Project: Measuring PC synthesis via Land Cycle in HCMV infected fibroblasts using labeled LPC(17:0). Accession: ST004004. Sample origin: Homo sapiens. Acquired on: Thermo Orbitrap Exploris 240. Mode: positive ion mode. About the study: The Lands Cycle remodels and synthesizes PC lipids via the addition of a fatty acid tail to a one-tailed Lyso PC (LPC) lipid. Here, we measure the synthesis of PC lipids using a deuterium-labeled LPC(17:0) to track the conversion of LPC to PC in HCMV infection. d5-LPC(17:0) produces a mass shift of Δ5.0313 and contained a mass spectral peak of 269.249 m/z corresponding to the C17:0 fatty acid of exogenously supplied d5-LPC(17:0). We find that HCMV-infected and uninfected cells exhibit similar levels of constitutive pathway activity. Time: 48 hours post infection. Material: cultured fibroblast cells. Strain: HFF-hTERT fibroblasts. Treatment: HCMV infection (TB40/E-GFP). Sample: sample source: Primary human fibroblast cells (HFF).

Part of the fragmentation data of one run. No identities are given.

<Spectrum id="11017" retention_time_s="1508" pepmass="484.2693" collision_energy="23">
<masses>99.9142 151.9266 202.0782 202.0883 203.0833 270.3143 461.0287 465.8690 484.2751</masses>
<heights>18 18 100 17 23 23 18 18 49</heights>
</Spectrum>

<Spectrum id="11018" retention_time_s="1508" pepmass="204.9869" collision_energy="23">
<masses>88.9783 182.8884 202.0780 204.9869</masses>
<heights>10 8 53 100</heights>
</Spectrum>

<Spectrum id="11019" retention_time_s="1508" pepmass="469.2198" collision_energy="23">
<masses>103.9473 105.9424 138.8512 143.1892 202.0780 228.9670 448.7416 469.2200</masses>
<heights>21 20 23 18 100 36 25 75</heights>
</Spectrum>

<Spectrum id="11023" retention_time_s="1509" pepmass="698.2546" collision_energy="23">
<masses>182.9740 189.2298 202.0779 221.0849 234.9969 295.1032 299.0637 369.1219</masses>
<heights>14 15 100 20 16 18 15 21</heights>
</Spectrum>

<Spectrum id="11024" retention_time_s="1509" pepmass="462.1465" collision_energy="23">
<masses>54.0263 82.9265 91.0880 106.1418 115.9867 123.9445 202.0779 228.9646 448.3686</masses>
<heights>18 21 21 21 18 17 100 19 21</heights>
</Spectrum>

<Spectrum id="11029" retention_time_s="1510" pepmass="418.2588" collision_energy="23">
<masses>228.9615 228.9732 262.2375</masses>
<heights>99 100 90</heights>
</Spectrum>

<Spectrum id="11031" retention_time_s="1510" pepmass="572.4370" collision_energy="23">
<masses>79.9477 202.0897 255.1981 309.8848 385.4475 491.9903 507.4568 513.1547</masses>
<heights>52 100 50 48 47 57 43 48</heights>
</Spectrum>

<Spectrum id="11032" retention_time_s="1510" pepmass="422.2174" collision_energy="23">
<masses>59.4796 64.5026 69.8079 70.1930 88.9784 130.3679 182.4614 363.7899 381.7991</masses>
<heights>68 60 48 53 82 52 49 100 87</heights>
</Spectrum>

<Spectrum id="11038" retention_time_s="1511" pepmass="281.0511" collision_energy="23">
<masses>80.9890 281.0519</masses>
<heights>62 100</heights>
</Spectrum>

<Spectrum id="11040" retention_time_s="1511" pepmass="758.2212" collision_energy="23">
<masses>221.0847 239.0952 281.0503 295.1033 299.0619 355.0692 359.0281 415.0362 429.0888 503.1071</masses>
<heights>17 21 40 17 100 39 44 47 64 62</heights>
</Spectrum>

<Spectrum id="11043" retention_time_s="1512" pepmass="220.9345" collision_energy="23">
<masses>52.0271 85.9977 90.9767 111.0083</masses>
<heights>22 23 100 23</heights>
</Spectrum>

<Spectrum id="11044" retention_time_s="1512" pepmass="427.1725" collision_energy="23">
<masses>88.9783 110.0719 202.0895 427.1722</masses>
<heights>19 20 39 100</heights>
</Spectrum>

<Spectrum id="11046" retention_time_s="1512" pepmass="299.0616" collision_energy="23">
<masses>52.9419 143.9474 228.9690 299.0623</masses>
<heights>84 65 78 100</heights>
</Spectrum>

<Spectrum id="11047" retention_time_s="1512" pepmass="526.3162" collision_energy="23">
<masses>80.0156 85.9427 152.1236 159.1942 192.0376 282.3462 311.3828 341.9671 378.2386 418.1554</masses>
<heights>83 93 78 83 84 100 86 82 94 93</heights>
</Spectrum>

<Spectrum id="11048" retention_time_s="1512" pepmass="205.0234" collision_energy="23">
<masses>88.9783 102.0388 131.0848 205.0232</masses>
<heights>10 10 8 100</heights>
</Spectrum>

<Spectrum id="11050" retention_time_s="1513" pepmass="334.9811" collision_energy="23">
<masses>55.0293 80.1048 108.8671 115.0505 156.1319 161.0965 202.0894 205.0236</masses>
<heights>55 60 71 53 56 53 100 89</heights>
</Spectrum>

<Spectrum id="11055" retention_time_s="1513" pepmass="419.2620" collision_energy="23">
<masses>56.9429 57.0687 69.0729 81.9660 165.0021 202.0896 216.8134 228.9636 383.7925</masses>
<heights>67 56 52 56 53 100 68 94 54</heights>
</Spectrum>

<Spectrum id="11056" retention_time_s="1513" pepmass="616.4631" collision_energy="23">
<masses>201.0685 248.9454 346.1852 402.2267</masses>
<heights>100 83 77 79</heights>
</Spectrum>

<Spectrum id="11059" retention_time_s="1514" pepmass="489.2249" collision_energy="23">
<masses>65.9695 93.9376 110.9858 228.9616 263.9528 302.2033 400.9819 489.2249</masses>
<heights>5 6 5 8 5 6 6 100</heights>
</Spectrum>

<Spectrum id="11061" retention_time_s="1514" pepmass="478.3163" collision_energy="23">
<masses>99.0211 292.8228 319.9752 373.3209</masses>
<heights>87 91 96 100</heights>
</Spectrum>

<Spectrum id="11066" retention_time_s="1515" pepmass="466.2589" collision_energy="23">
<masses>207.2399 212.7720 329.8459 392.8024</masses>
<heights>91 100 92 85</heights>
</Spectrum>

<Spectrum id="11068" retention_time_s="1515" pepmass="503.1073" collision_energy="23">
<masses>149.0448 166.8949 168.8010 177.1453 281.0510 293.9888 299.0619 405.3465 407.1621 415.0371</masses>
<heights>54 30 33 36 39 33 94 33 37 100</heights>
</Spectrum>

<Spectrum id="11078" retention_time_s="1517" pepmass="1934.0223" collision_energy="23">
<masses>202.0895 221.7841 334.4145 373.5040 508.4388 530.2115 559.0729 578.2834 767.0406 1126.1204</masses>
<heights>100 52 48 55 51 48 47 49 56 52</heights>
</Spectrum>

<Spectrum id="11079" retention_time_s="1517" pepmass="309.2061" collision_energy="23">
<masses>101.0526 108.0109 121.9670 228.9614</masses>
<heights>21 26 21 100</heights>
</Spectrum>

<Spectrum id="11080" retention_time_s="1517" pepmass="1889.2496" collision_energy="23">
<masses>202.0894 646.0920 683.1356 753.0243</masses>
<heights>100 62 66 61</heights>
</Spectrum>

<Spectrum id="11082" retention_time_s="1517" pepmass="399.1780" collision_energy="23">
<masses>63.9209 100.8532 143.1749 178.0384 238.7917 301.0263 399.1778</masses>
<heights>2 2 2 2 2 2 100</heights>
</Spectrum>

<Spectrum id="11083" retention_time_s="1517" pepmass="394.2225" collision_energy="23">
<masses>58.1574 78.2133 78.3852 95.8513 104.6690 110.6924 117.1394 152.4103 202.0895 206.3951</masses>
<heights>70 56 55 57 52 52 51 54 100 51</heights>
</Spectrum>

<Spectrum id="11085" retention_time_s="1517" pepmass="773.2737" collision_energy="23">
<masses>101.1359 198.9383 295.7850 420.7629 546.0079 721.1828</masses>
<heights>80 98 90 87 87 100</heights>
</Spectrum>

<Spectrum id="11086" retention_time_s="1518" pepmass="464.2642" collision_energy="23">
<masses>62.9657 109.1397 117.8468 143.9470 183.8330 201.2063 387.8170</masses>
<heights>100 96 97 92 96 81 99</heights>
</Spectrum>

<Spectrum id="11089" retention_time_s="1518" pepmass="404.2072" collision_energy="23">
<masses>76.9916 170.0352 202.0894 228.9648 339.3441</masses>
<heights>45 45 100 54 45</heights>
</Spectrum>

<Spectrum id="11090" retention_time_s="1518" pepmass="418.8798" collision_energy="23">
<masses>79.0511 92.0001 192.0283 328.2629</masses>
<heights>95 92 92 100</heights>
</Spectrum>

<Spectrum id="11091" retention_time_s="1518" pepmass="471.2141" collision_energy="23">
<masses>73.9012 87.0262 102.0569 202.0895 330.2790 341.3712 435.1306 452.8704 471.2147</masses>
<heights>15 13 14 27 14 14 15 14 100</heights>
</Spectrum>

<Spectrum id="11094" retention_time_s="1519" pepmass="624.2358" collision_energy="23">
<masses>68.5411 74.6656 77.8651 99.0241 103.5259 137.5556 149.5279 207.4419 228.9619 303.3933</masses>
<heights>75 89 77 76 78 79 93 81 100 92</heights>
</Spectrum>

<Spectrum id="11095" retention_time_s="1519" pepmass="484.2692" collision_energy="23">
<masses>202.0895 228.9675 281.1939 317.8716 420.9517 484.2751</masses>
<heights>37 27 26 19 21 100</heights>
</Spectrum>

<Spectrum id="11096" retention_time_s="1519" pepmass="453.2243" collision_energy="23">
<masses>58.6166 69.3907 88.9778 93.4562 118.6235 126.4343 177.2606 285.4388 453.2238</masses>
<heights>18 18 17 16 19 18 16 17 100</heights>
</Spectrum>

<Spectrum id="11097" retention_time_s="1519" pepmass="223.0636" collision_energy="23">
<masses>83.1199 113.8886 138.1321 223.0638</masses>
<heights>17 17 18 100</heights>
</Spectrum>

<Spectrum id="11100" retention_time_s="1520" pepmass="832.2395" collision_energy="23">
<masses>221.0845 228.9627 239.0950 281.0511 299.0629 328.1435 355.0698 415.0367 429.0893 577.1252</masses>
<heights>8 12 13 13 22 8 100 12 14 8</heights>
</Spectrum>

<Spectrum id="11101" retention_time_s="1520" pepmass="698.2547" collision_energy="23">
<masses>76.0863 202.0895 228.9658 369.1228</masses>
<heights>47 100 55 84</heights>
</Spectrum>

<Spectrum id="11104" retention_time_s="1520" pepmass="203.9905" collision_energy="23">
<masses>49.0701 120.0246 203.9906</masses>
<heights>14 17 100</heights>
</Spectrum>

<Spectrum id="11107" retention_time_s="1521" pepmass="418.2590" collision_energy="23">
<masses>77.9867 88.9204 88.9783 123.8798 397.9330</masses>
<heights>82 89 100 72 78</heights>
</Spectrum>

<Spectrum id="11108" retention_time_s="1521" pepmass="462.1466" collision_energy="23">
<masses>139.9047 141.0823 153.8385 228.9672</masses>
<heights>33 32 36 100</heights>
</Spectrum>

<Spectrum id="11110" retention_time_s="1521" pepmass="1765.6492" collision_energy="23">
<masses>165.5097 200.5410 202.0894 393.1764 431.5783 613.2103 1392.4095 1461.5948</masses>
<heights>53 63 100 60 62 62 64 76</heights>
</Spectrum>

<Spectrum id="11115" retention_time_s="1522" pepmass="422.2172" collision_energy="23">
<masses>155.9648 228.9712 234.0431 291.9946 368.9649</masses>
<heights>85 100 76 82 82</heights>
</Spectrum>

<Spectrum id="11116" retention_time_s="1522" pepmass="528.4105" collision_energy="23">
<masses>117.1250 124.0475 137.8948 184.1029 202.0894 276.1867 511.3803</masses>
<heights>48 59 63 50 100 62 77</heights>
</Spectrum>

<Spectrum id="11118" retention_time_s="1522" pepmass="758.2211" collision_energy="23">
<masses>149.0452 221.0849 239.0952 281.0506 299.0615 355.0695 359.0282 415.0369 429.0884 503.1078</masses>
<heights>18 16 21 30 100 45 33 40 57 59</heights>
</Spectrum>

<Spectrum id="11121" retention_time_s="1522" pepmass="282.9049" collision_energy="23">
<masses>134.0341 159.0491 159.1720 265.2522</masses>
<heights>88 77 77 100</heights>
</Spectrum>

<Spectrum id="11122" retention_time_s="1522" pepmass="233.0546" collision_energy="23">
<masses>72.0016 83.8927 88.9781 202.0776 233.0544</masses>
<heights>11 11 15 80 100</heights>
</Spectrum>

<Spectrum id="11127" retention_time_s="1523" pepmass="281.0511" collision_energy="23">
<masses>54.9327 70.9219 75.0632 202.0781 228.9577 228.9728 260.9151 281.0523</masses>
<heights>12 12 17 100 19 44 14 28</heights>
</Spectrum>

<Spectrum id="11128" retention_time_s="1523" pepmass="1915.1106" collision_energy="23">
<masses>195.5612 202.0778 272.4341 386.7934 405.3858 445.4470 722.0513 1220.6371 1653.7823</masses>
<heights>17 100 22 17 20 18 20 18 19</heights>
</Spectrum>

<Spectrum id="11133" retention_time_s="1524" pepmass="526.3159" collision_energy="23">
<masses>179.1644 202.0778 203.0827 418.9209</masses>
<heights>15 100 19 15</heights>
</Spectrum>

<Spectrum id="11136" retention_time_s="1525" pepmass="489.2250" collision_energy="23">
<masses>77.0903 81.0914 96.9545 202.0777 203.0847 205.2492 218.8302 228.9645 489.2249</masses>
<heights>5 7 6 31 7 7 6 10 100</heights>
</Spectrum>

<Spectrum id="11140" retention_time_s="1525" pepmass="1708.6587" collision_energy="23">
<masses>154.9540 201.0265 202.0780 217.1552 437.3094 445.2438 502.9838 552.7083 566.4225 1033.5973</masses>
<heights>19 18 100 19 17 18 20 19 20 20</heights>
</Spectrum>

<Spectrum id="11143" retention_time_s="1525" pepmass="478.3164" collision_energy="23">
<masses>69.3692 87.1672 92.5447 111.6402 132.1701 141.8994 268.1804</masses>
<heights>100 77 74 87 72 88 78</heights>
</Spectrum>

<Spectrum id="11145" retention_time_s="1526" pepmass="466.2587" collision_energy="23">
<masses>54.8051 81.6534 88.9780 94.7475 114.8844 117.7753 132.8882 295.5742</masses>
<heights>73 80 100 74 76 71 76 71</heights>
</Spectrum>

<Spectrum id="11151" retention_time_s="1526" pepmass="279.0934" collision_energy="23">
<masses>77.0055 94.9977 125.9233 224.9244 225.8653 235.7704 279.0933</masses>
<heights>8 9 9 8 8 9 100</heights>
</Spectrum>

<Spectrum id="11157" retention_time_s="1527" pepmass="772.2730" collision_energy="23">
<masses>80.9479 221.0850 332.3491 363.4347 420.2012 731.2037</masses>
<heights>100 88 72 81 86 74</heights>
</Spectrum>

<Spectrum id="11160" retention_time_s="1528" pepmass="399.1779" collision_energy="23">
<masses>108.8680 166.8966 204.8690 244.7961 399.1776</masses>
<heights>2 2 2 2 100</heights>
</Spectrum>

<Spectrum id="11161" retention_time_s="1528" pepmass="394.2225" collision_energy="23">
<masses>58.0052 118.9946 145.9450 165.8278 228.9668</masses>
<heights>87 80 76 97 100</heights>
</Spectrum>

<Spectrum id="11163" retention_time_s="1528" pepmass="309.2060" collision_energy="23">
<masses>78.0025 111.1008 118.0206 143.8730 202.1953 203.8559 228.8333 228.9659 242.0824 295.9563</masses>
<heights>71 85 75 100 78 81 75 77 88 84</heights>
</Spectrum>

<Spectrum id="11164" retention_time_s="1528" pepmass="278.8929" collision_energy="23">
<masses>64.2816 71.8302 81.0982 84.5087 95.9053 110.8379 143.7017 148.4701</masses>
<heights>87 93 95 95 88 80 100 85</heights>
</Spectrum>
